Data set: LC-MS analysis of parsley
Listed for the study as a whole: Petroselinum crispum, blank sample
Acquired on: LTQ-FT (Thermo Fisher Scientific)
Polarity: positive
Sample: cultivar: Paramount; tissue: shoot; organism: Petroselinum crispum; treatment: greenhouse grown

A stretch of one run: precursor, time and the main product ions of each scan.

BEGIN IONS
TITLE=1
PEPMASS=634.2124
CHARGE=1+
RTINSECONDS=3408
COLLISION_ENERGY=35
616.9675 100
575.1712 96
616.3245 81
480.1437 51
END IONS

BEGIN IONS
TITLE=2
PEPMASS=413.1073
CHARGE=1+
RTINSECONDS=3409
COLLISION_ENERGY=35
395.0780 100
146.9498 3
END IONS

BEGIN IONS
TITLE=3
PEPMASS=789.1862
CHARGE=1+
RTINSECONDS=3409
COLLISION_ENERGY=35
395.1634 100
753.0212 58
727.2177 38
770.9434 33
607.1605 31
425.0961 25
685.1548 24
625.1381 21
541.1725 21
231.0765 16
END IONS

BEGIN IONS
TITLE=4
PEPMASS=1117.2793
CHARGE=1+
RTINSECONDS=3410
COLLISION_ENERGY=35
1085.7581 100
341.1930 54
617.0226 50
END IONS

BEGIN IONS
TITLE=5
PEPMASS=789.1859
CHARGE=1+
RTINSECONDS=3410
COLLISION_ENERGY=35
395.0540 100
753.1000 66
727.0538 41
607.1447 30
771.0552 29
425.0333 24
685.2490 23
625.1869 23
541.1304 19
377.0802 15
END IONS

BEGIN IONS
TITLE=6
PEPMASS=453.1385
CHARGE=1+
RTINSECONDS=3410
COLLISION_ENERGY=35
146.9723 100
291.1900 48
309.0306 18
435.3306 15
255.1069 10
351.1750 9
417.0422 8
165.1026 6
271.0527 4
186.9153 4
END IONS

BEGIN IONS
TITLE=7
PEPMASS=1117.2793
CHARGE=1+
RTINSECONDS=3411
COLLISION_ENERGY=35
936.9817 100
617.7540 53
570.1964 41
527.2102 18
1099.5348 13
END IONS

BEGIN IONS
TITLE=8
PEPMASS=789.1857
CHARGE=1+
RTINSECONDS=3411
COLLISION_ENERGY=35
395.0534 100
753.0388 62
727.0378 39
607.0977 31
425.0577 26
771.0279 24
685.2363 24
541.0829 21
625.1637 20
231.1029 17
END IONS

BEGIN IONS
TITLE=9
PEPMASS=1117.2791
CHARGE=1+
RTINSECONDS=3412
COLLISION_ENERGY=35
618.3986 100
1005.6128 95
END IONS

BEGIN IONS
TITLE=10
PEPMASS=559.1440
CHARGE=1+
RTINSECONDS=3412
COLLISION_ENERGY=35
451.1179 100
505.3569 49
524.4151 49
295.2798 46
252.0544 44
189.0471 31
542.3559 24
193.1155 24
END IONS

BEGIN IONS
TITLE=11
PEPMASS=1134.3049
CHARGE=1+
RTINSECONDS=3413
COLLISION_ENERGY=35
1090.0898 100
END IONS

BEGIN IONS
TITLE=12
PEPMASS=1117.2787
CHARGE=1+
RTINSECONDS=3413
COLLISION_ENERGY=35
1090.8263 100
572.0060 33
END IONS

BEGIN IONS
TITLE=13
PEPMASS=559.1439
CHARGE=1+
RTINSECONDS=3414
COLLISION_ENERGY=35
542.3392 100
396.0621 60
541.4723 52
195.8723 50
346.9321 34
357.4130 30
543.0657 29
422.2689 23
END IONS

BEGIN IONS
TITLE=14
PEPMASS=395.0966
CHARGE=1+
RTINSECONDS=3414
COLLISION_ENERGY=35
146.9309 100
148.0333 64
378.0821 18
292.1136 12
231.9401 7
291.0602 6
377.0866 4
230.9881 4
118.9117 4
126.9725 3
END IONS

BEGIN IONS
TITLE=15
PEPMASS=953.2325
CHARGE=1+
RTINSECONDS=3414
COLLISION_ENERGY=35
864.7391 100
END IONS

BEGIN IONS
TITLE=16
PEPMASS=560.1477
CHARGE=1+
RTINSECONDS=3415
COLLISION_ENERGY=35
542.7512 100
200.0397 92
515.2575 77
396.1973 74
259.1407 65
206.8837 64
541.6306 61
310.9875 49
499.4512 40
334.3084 36
END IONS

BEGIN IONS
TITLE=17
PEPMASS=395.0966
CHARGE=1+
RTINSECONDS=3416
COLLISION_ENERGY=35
146.9527 100
147.9683 70
378.1953 19
292.1776 13
232.1003 9
291.1597 6
165.0044 4
231.0954 4
126.9068 4
118.9409 4
END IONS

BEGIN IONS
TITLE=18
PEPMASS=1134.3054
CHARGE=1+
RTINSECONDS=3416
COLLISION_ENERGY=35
319.9991 100
END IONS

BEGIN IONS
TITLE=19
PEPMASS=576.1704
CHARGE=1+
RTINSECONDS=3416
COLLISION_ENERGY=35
396.0189 100
394.9785 47
492.3527 20
558.4838 18
415.0352 14
547.3178 11
301.0241 9
427.3530 8
407.2952 7
466.2463 7
END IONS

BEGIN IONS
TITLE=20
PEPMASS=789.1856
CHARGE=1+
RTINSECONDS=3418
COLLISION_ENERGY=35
395.1368 100
396.0764 60
608.1976 29
746.1801 27
542.2925 25
771.8320 25
686.1971 24
255.9951 21
377.9833 18
772.5327 16
END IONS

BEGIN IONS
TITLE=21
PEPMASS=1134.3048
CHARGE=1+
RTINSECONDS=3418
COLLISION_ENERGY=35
815.1549 100
END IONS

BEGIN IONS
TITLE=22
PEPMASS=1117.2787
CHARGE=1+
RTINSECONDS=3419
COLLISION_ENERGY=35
1058.8890 100
END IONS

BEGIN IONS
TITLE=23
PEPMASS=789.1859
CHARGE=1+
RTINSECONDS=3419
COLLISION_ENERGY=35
395.1089 100
396.1508 83
754.2297 36
728.0979 29
686.2534 25
542.0827 23
772.3200 20
608.1225 17
704.0876 16
746.0908 15
END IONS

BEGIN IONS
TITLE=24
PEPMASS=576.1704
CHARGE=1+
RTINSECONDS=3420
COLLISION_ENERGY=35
396.0998 100
395.0583 66
558.7743 17
559.5191 15
492.2585 9
378.1295 4
360.0495 3
END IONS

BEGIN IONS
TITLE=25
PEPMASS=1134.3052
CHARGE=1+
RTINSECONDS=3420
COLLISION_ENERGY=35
604.9554 100
809.0682 78
627.4310 50
END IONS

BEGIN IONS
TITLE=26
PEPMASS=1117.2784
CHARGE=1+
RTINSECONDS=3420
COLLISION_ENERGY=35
1101.4286 100
403.2613 91
618.2197 90
END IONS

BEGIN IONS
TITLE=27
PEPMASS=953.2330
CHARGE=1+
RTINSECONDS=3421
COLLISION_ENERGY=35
868.1939 100
871.7424 64
END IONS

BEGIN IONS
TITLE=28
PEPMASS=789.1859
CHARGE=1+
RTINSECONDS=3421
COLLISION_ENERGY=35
396.1224 100
395.1027 93
754.0156 49
686.3069 29
542.1927 20
728.2296 19
541.3603 15
607.4573 15
704.2268 15
230.9973 14
END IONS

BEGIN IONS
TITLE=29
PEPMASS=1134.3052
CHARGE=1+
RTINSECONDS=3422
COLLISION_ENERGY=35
781.5005 100
631.9545 79
END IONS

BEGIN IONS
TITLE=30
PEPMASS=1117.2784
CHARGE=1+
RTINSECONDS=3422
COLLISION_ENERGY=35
1013.0552 100
END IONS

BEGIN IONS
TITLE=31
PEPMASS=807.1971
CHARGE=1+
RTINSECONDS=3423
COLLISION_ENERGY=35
301.1656 100
519.0783 67
789.3603 42
645.2858 38
788.3054 25
601.1418 25
774.4257 22
790.2287 21
771.0875 19
302.9242 19
END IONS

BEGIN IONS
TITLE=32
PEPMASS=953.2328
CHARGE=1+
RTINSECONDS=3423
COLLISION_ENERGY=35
820.1512 100
END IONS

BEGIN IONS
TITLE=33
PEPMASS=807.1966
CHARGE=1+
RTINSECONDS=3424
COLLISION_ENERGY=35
519.2880 100
789.1021 71
271.0916 36
789.8111 16
272.0472 15
394.9534 14
433.1888 13
659.4776 13
582.5428 12
615.4429 10
END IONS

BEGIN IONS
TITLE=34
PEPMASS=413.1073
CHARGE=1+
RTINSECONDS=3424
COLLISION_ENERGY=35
396.3077 100
161.0675 24
213.0772 23
400.4539 21
244.0960 18
355.1505 16
326.1216 13
230.2793 11
319.2905 11
241.1563 10
END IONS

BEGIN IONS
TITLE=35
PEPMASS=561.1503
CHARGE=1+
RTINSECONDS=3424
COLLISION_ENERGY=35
480.2467 100
438.2297 9
543.2956 7
480.9675 6
415.8774 5
396.0844 4
399.1545 3
END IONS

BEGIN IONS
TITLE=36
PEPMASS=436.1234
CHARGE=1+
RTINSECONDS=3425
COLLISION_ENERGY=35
146.9522 100
418.0463 96
290.0583 79
272.0365 44
399.9195 25
335.1476 21
353.0746 13
374.2516 12
226.9800 12
280.0923 7
END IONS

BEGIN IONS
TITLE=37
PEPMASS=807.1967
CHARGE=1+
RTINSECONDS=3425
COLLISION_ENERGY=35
775.1547 100
271.2013 69
789.3009 33
519.3593 32
301.2709 27
763.2880 26
313.3881 21
287.0419 21
672.7629 18
788.4355 15
END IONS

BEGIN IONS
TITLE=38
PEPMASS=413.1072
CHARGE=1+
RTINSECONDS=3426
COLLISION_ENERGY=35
395.9342 100
179.1093 14
384.4119 13
374.2135 13
217.1525 12
397.4247 10
268.3140 9
391.8522 8
353.7849 7
334.2806 6
END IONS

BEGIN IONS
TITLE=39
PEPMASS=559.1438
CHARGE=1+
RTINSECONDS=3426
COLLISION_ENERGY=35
480.2421 100
481.0725 6
543.1414 5
438.3349 4
END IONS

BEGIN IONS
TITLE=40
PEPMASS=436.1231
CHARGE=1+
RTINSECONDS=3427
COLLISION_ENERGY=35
147.0042 100
418.1573 94
290.1354 75
272.0889 36
400.0347 23
335.2160 20
227.0286 15
353.0992 14
374.2128 11
314.1728 7
END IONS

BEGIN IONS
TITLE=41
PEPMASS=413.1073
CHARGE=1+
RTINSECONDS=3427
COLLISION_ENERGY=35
395.2546 100
396.3032 77
378.1423 74
301.3432 45
386.6999 27
366.1974 26
294.2682 24
379.1550 22
316.0846 22
279.2778 14
END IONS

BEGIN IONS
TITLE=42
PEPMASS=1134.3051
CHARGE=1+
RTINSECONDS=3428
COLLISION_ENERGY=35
956.2391 100
942.3650 54
END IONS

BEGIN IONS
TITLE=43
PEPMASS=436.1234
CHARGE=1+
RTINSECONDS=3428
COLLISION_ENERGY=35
146.9962 100
418.0288 98
290.0764 87
272.0659 36
400.1436 22
335.0593 21
227.0441 15
353.0035 13
374.1877 9
255.0990 8
END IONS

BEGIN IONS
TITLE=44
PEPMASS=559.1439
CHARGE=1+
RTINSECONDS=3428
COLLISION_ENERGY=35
480.3882 100
438.4111 18
471.3134 9
542.3671 7
511.4500 7
497.5443 6
543.6279 4
289.0915 4
271.1160 4
482.3710 4
END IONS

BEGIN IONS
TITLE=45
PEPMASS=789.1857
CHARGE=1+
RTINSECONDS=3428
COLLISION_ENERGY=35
395.1508 100
755.0516 88
397.1710 65
729.2132 62
396.1646 61
773.3231 45
772.5572 30
687.1342 29
608.9779 27
543.1927 22
END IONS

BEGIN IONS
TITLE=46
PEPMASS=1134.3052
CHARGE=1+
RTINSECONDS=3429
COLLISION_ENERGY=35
1061.5419 100
856.7286 74
885.5732 67
1117.3070 33
END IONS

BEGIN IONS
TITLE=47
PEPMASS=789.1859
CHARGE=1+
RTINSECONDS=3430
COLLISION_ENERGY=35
728.9966 100
395.1589 78
755.3397 58
397.0695 50
626.8077 36
396.2028 36
425.0377 35
773.1674 29
772.5190 22
687.3902 21
END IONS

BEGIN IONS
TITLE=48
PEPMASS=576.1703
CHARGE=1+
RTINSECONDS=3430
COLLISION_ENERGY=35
496.0508 100
414.0673 47
395.0652 41
397.0391 29
396.0195 21
487.1678 20
405.1727 9
560.3804 9
496.9079 6
559.3922 4
END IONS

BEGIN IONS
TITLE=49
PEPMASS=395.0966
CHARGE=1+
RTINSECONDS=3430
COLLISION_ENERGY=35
146.9894 100
147.9742 61
149.0171 47
379.1845 25
293.1263 14
118.9342 8
291.1189 6
119.9994 5
233.1639 5
165.1161 4
END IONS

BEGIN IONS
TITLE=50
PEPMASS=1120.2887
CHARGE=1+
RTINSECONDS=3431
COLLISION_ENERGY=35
706.2795 100
1060.6123 63
END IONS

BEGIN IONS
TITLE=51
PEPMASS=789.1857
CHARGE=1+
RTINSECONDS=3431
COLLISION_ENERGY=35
754.9645 100
397.3234 76
396.3182 56
231.2085 48
728.9442 43
687.3167 40
395.1194 36
322.0990 35
378.8720 34
542.1315 33
END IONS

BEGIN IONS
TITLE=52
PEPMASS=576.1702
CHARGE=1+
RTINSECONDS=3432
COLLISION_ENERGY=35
496.0859 100
414.2010 45
395.1381 33
397.1145 32
396.1608 20
405.0572 14
487.0439 11
560.4577 8
559.4891 6
552.8978 3
END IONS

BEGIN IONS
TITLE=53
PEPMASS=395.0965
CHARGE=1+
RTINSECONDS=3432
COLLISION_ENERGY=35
146.9256 100
147.9967 42
149.0549 36
379.1454 32
118.9742 11
293.2367 10
127.0250 4
337.2453 3
212.7724 3
END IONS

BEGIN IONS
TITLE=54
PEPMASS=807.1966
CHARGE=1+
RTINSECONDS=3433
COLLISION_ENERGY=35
790.1114 100
271.1308 89
520.2246 87
306.2925 37
757.6847 36
646.3287 34
722.2491 30
519.2193 29
614.2273 29
764.7751 29
END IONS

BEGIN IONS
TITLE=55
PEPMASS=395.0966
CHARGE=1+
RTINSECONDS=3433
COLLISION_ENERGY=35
146.9827 100
291.0724 13
377.0758 11
231.0938 9
164.9535 5
119.0083 4
END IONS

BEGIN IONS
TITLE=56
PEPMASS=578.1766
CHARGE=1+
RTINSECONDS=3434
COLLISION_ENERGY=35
496.0081 100
414.0778 48
395.0547 37
397.0877 21
396.1501 16
487.0405 13
405.1530 11
560.0053 7
415.0514 5
561.0507 4
END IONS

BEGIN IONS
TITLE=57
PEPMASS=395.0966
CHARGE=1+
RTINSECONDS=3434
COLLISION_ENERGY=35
146.9406 100
147.9694 71
149.0635 52
378.9984 45
233.0553 12
119.0704 7
126.8546 6
293.2050 5
379.8136 5
310.9987 4
END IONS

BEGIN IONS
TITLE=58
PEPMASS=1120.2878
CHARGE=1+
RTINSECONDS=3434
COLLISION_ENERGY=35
1099.1178 100
1102.4115 75
END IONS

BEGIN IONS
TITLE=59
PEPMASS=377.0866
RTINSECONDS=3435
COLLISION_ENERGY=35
147.0436 100
333.1610 46
358.9746 37
108.9199 26
255.0866 25
273.0616 13
291.0627 11
164.9735 10
188.9232 9
236.9176 8
END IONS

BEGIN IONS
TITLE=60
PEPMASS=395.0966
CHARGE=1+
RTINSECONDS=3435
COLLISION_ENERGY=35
147.0100 100
291.1532 13
377.1340 12
230.9852 8
119.0221 4
165.0101 4
END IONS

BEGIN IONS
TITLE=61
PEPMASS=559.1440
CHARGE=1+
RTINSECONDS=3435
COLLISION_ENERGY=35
541.4666 100
540.7631 61
292.9880 60
513.3986 52
427.3356 49
333.1995 36
376.9694 26
394.8685 26
379.1442 25
450.2571 25
END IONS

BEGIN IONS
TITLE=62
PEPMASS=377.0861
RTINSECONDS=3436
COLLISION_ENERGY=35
146.9859 100
359.0954 53
333.1766 49
108.9359 30
255.1744 23
159.0304 20
273.1171 15
165.0168 13
171.0549 12
237.0268 11
END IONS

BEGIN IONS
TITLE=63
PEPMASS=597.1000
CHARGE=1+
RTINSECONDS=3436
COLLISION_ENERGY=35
433.0732 100
553.0517 75
389.0963 19
511.2381 11
451.1450 7
END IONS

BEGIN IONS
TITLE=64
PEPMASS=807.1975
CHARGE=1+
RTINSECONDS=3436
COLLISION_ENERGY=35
519.9181 100
271.0660 71
272.0008 32
776.0647 27
434.1782 21
475.9271 14
778.6295 13
673.3076 12
664.9274 11
790.1976 10
END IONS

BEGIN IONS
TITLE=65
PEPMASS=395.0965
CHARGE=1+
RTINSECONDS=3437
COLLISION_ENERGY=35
146.9415 100
291.0365 11
377.1597 11
231.0184 7
165.0010 5
118.9043 4
END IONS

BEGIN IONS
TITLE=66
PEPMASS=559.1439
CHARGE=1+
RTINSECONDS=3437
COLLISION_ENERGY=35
540.7630 100
395.0269 79
541.5935 78
311.2374 47
513.0034 46
499.0497 35
505.0497 32
420.1111 31
377.4291 27
438.3571 25
END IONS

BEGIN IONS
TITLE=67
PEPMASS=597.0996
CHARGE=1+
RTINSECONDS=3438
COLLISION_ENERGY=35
432.9928 100
553.0952 66
389.1002 17
511.0634 8
579.1580 3
END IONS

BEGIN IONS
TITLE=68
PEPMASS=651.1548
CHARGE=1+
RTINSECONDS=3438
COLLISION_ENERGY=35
271.0382 100
519.0980 58
433.1398 5
565.1171 5
END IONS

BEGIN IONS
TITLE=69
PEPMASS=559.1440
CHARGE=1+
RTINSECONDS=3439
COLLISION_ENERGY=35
395.0958 100
541.0919 61
455.0916 18
376.9051 11
515.3486 9
516.4070 8
522.5595 8
419.0734 7
237.0158 6
312.9081 6
END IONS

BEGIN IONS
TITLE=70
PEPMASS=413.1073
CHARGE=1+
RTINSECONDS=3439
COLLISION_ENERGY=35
394.3741 100
385.3905 15
278.1790 15
395.3457 14
239.1135 14
325.2286 12
210.8346 11
300.1397 10
280.2915 10
340.3747 9
END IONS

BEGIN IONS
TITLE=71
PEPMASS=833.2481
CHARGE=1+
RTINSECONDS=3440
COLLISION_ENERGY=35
519.1230 100
271.0367 67
433.1206 9
585.2518 6
END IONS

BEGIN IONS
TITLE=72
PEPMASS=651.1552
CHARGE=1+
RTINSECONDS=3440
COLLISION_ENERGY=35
271.0623 100
519.0666 58
433.0497 5
565.0152 5
END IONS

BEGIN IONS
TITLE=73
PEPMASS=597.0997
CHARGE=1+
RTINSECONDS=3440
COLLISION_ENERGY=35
433.0605 100
553.1887 63
388.9034 20
511.2075 11
560.3337 4
451.1070 4
END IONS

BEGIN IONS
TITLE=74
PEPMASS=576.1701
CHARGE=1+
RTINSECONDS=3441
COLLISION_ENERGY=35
395.0613 100
394.4514 18
558.5750 9
255.1565 4
557.7896 4
359.0551 3
END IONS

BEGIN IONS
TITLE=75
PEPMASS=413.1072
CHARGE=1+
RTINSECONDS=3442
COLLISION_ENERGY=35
394.3603 100
376.4118 34
353.2516 31
369.1183 24
371.3185 21
198.1170 17
395.2686 17
358.3611 16
366.6566 14
351.6948 13
END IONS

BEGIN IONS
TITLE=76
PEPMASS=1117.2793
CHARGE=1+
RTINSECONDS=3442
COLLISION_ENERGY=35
617.0810 100
599.1552 33
1099.3129 31
616.0521 21
585.1767 9
793.1865 8
447.3577 7
366.9868 7
614.8152 6
955.1403 6
END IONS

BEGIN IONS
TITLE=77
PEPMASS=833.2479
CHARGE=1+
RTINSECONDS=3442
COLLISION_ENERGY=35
519.0724 100
271.0950 69
433.1724 9
585.3240 6
END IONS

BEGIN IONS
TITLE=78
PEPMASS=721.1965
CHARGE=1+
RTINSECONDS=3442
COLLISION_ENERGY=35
271.0392 100
519.1220 27
473.0905 5
END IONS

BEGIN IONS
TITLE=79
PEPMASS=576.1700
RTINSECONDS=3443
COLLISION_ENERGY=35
394.9761 100
558.4692 10
359.0172 3
END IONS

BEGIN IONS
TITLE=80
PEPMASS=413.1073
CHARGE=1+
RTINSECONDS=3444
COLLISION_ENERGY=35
394.3374 100
395.3792 81
367.2069 39
316.2440 24
269.2509 18
369.3342 16
372.1099 16
377.2542 16
174.0169 15
311.1642 15
END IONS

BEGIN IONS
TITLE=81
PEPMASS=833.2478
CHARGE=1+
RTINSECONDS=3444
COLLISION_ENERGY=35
519.1227 100
271.0547 67
433.1035 9
585.2426 5
END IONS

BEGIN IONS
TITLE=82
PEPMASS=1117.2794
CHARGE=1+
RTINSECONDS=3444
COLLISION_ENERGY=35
617.1522 100
1072.6890 7
555.3202 6
623.2302 5
969.3448 5
341.3126 5
940.7068 5
779.5286 4
503.0082 4
553.2064 4
END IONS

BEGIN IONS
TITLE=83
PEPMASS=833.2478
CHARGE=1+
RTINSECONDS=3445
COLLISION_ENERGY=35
520.0835 100
519.1097 65
271.0483 63
272.1163 40
586.2377 9
434.1628 8
433.0675 6
816.0413 3
585.1349 3
END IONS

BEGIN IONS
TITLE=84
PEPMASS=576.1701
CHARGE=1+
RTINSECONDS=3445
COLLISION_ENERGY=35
395.0560 100
394.4329 15
558.4417 9
358.9922 5
255.0756 4
557.5378 4
END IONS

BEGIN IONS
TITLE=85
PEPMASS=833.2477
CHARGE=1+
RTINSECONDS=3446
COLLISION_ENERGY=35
520.1226 100
519.0970 66
271.0675 64
272.1003 37
434.0925 8
433.0663 8
586.1786 8
585.3575 3
END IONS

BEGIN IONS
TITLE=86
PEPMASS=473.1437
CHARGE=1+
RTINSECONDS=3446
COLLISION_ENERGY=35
455.3097 100
351.3264 63
385.1562 36
454.0746 34
176.9862 30
409.2085 29
456.3464 29
307.3108 23
341.1287 22
427.0900 22
END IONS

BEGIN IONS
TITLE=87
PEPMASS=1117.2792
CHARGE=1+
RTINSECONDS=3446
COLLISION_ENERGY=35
617.1696 100
599.2930 48
955.1321 28
616.3227 20
1098.8218 19
449.2219 16
926.3230 15
559.1239 13
447.1413 11
587.3558 11
END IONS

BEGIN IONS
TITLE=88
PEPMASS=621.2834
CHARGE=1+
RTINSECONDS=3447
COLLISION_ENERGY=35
603.2347 100
492.1295 50
474.2142 45
585.3260 33
439.1620 29
221.0786 19
310.0750 15
385.2162 9
521.3061 8
270.1465 8
END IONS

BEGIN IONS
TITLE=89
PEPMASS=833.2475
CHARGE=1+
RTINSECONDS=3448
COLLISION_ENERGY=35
520.2299 100
271.0601 65
519.1110 62
272.0989 37
586.2154 8
433.1207 7
434.1406 7
816.1998 4
568.1926 3
END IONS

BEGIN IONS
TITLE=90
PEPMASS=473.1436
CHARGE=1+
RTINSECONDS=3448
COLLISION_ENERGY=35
455.4327 100
285.2617 55
411.3518 44
213.0207 34
387.1015 32
444.1808 30
438.4758 29
357.0664 29
361.0780 27
385.0493 27
END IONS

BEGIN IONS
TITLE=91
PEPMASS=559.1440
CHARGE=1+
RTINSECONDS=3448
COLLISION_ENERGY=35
542.0839 100
398.2086 39
479.3924 35
515.3276 35
461.3961 33
394.9800 32
209.1533 31
271.0843 27
234.9404 23
488.0737 21
END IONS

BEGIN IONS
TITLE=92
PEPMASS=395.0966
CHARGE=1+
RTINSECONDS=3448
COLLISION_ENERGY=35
146.9817 100
147.9565 73
378.1635 18
292.0868 17
126.8993 5
291.0759 5
118.9702 5
377.1372 4
165.0207 4
END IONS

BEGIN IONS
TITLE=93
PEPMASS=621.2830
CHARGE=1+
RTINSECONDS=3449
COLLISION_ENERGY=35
603.2193 100
492.2403 50
474.2694 48
585.2132 38
439.1852 25
221.0623 20
310.1331 17
385.3000 13
521.1566 9
270.1577 9
END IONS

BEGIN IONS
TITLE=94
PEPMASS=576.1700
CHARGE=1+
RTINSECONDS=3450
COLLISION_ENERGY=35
396.0596 100
395.0490 40
558.4876 28
559.5947 27
301.0561 18
267.2213 11
496.2053 11
533.3517 10
394.3868 10
413.2889 10
END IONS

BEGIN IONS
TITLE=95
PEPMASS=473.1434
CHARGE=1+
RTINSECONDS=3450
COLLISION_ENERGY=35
455.2348 100
440.6605 39
253.1523 37
200.2136 33
359.8989 19
285.1935 19
386.9671 16
225.2783 16
167.1493 15
310.9294 13
END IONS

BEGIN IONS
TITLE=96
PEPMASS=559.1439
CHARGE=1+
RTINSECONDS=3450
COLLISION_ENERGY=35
542.2525 100
525.3028 43
479.0088 42
543.3233 28
467.7269 28
516.2482 27
541.1697 23
395.0582 21
550.9816 20
478.2469 19
END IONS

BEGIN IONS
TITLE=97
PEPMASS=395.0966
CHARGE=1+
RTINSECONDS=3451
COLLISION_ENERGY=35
146.9420 100
148.0484 77
378.1200 17
292.1622 14
377.2510 9
291.1209 5
127.0592 5
119.0030 4
164.9900 4
232.1066 3
END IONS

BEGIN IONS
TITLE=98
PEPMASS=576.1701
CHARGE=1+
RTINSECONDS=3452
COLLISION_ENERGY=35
396.0765 100
394.8882 75
559.3265 45
558.5656 21
300.8270 16
495.3408 11
405.0611 10
567.4140 9
499.3907 9
467.9288 8
END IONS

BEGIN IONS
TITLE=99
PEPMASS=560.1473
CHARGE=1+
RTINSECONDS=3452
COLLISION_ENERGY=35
542.4395 100
541.1730 67
527.9722 43
396.4699 36
500.9649 26
385.0411 22
446.4350 22
210.0774 21
414.2270 21
456.0945 20
END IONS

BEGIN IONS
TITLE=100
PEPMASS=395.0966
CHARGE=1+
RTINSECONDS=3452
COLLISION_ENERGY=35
146.9395 100
147.9105 83
378.2253 21
292.1022 16
377.1667 8
291.0243 7
164.9384 5
118.9458 4
120.0344 4
165.9784 4
END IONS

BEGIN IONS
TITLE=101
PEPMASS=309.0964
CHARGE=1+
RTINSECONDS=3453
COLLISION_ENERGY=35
146.9981 100
291.0580 31
213.0513 11
164.9729 8
203.1144 7
END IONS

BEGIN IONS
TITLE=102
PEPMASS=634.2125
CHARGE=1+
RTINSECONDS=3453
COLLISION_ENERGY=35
616.2598 100
452.8018 63
615.1818 18
590.0878 16
308.0879 15
270.9327 11
598.4003 9
552.3141 8
290.9828 7
509.4094 7
END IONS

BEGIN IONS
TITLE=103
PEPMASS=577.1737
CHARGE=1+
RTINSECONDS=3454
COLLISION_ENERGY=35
396.1041 100
395.0161 82
559.2060 42
558.1878 18
496.2933 17
255.1497 10
530.6859 9
301.1085 9
519.0353 9
522.2242 6
END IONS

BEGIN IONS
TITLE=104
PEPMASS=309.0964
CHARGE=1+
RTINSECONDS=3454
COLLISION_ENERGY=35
146.9655 100
291.2024 19
213.0997 13
202.9803 6
165.0911 6
END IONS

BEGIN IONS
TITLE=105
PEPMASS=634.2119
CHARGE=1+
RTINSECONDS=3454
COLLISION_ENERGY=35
616.4589 100
452.9442 72
615.2444 41
307.8420 20
327.0934 20
291.1773 17
585.4077 12
598.4774 10
572.3607 8
568.4158 8
END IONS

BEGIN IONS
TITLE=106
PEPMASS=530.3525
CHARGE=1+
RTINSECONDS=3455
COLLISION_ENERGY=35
513.1888 100
173.0400 35
512.5603 28
190.8398 20
176.8938 20
221.1105 15
235.0516 14
367.0236 10
309.1312 10
160.9809 10
END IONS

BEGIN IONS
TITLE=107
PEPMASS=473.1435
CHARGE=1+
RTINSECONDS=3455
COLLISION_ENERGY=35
455.4525 100
456.3205 72
249.0884 44
146.8738 34
293.0118 31
451.6604 25
227.1444 24
399.9395 21
311.2111 18
349.1860 17
END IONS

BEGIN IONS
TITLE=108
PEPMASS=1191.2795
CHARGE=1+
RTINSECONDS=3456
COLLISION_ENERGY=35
1027.1492 100
519.2010 98
779.0551 42
943.1008 29
1009.0963 11
1056.6824 10
597.1531 9
761.1547 8
561.0695 7
844.9694 6
END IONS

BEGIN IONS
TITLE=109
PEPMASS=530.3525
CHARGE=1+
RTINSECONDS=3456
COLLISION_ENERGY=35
513.2646 100
172.9645 55
512.6161 29
190.9344 22
177.0203 16
322.8003 14
234.8343 12
278.8443 10
265.0010 9
348.7088 9
END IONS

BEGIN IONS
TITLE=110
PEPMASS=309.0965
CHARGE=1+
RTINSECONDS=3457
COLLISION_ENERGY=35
147.0378 100
291.0500 25
213.1002 16
203.1664 8
165.0372 6
126.8962 4
END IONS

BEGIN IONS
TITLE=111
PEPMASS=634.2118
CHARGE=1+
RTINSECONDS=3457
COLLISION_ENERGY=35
616.2505 100
308.0994 78
452.9841 57
615.2806 21
327.3203 14
567.3799 13
291.0515 11
617.0139 9
603.0307 8
571.4316 8
END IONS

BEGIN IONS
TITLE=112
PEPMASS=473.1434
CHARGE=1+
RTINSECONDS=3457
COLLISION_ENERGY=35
429.1049 100
455.4045 90
465.2133 75
413.2431 65
437.2321 53
147.0889 48
190.8954 43
456.1195 43
341.2965 36
292.9388 36
END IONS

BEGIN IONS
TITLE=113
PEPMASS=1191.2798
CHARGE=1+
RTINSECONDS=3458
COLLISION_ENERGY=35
519.1655 100
1027.1339 88
779.2029 31
845.2428 11
1009.0571 10
597.0281 10
615.2974 9
1155.0757 8
881.2156 8
743.0870 7
END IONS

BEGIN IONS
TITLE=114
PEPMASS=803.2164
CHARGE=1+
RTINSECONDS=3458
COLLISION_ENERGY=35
517.1104 100
301.0749 73
337.1057 46
302.0527 38
355.0560 37
287.1523 31
303.0931 18
486.9650 15
286.2877 10
325.1366 9
END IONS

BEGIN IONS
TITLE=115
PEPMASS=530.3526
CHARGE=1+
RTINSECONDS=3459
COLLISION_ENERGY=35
513.0988 100
177.0738 23
173.0377 22
190.8785 18
216.8537 16
366.9866 15
234.8899 14
221.1559 13
265.1974 11
455.0067 8
END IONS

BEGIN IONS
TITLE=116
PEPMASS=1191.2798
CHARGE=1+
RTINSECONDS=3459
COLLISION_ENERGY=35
519.0932 100
1028.1924 87
845.9738 67
520.0352 59
780.2896 57
944.1001 50
1174.0566 38
743.9463 27
779.4020 24
1148.4501 24
END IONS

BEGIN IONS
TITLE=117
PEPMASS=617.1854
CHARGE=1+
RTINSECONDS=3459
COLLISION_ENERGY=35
599.2309 100
573.3362 23
581.2377 13
585.0632 12
598.6152 11
555.3021 10
452.9655 10
572.5283 9
405.1165 8
522.3475 8
END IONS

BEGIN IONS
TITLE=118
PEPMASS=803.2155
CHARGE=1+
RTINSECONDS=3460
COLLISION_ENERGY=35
517.1519 100
337.1778 41
287.0637 36
301.1566 34
355.0311 33
302.1005 28
486.9872 24
325.1814 14
773.0806 12
305.1172 9
END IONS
